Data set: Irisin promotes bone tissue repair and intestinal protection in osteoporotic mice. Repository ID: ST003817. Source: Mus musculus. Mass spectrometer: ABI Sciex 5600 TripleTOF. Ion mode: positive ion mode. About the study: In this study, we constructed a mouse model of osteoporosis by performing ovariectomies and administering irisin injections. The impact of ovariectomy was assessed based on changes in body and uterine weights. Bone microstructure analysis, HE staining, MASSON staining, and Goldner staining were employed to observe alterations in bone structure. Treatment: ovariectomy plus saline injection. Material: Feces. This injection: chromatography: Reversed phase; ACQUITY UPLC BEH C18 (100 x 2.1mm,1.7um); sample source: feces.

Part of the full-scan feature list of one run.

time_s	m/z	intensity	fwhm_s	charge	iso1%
182	290.1965	1.4e6	6	-	-
182	300.1233	9.7e5	4	-	-
182	341.1032	9.6e5	4	-	-
183	228.1022	2.8e6	5	-	-
183	157.0861	2.4e6	5	-	-
183	266.1390	2.0e6	13	-	-
183	378.2392	1.5e6	9	-	-
183	386.1855	1.0e6	4	-	-
183	129.0912	9.9e5	49	-	-
183	460.2543	9.2e5	7	-	-
184	291.1958	8.0e6	7	1	17
184	155.1067	2.0e6	11	-	-
184	345.2277	1.3e6	9	-	-
184	316.2122	1.2e6	10	-	-
184	327.2172	2.9e6	9	-	-
184	385.2204	1.9e6	9	-	-
184	201.0960	1.8e6	5	-	-
184	141.0546	9.4e5	10	-	-
185	162.0550	5.7e6	8	1	10
185	252.1597	2.3e6	5	-	-
185	441.2236	2.0e6	9	1	27
185	207.1381	1.4e6	9	-	-
185	194.0817	1.1e6	10	-	-
185	209.1537	1.0e6	17	-	-
186	421.2416	1.4e6	9	-	-
186	227.1643	1.1e6	12	-	-
186	165.0547	9.9e5	5	-	-
186	274.1652	9.8e5	5	-	-
186	148.0757	9.1e5	9	-	-
186	271.1907	1.8e6	5	-	-
186	257.0899	1.4e6	6	-	-
186	266.1079	1.2e6	4	-	-
186	224.0377	1.0e6	5	-	-
187	223.1695	3.3e6	6	-	-
187	284.1496	1.8e6	6	-	-
187	399.2599	1.2e6	9	-	-
187	265.1914	1.2e6	17	-	-
187	291.1165	9.9e5	6	-	-
188	269.1749	7.5e6	5	1	15
188	358.2705	2.2e6	9	-	-
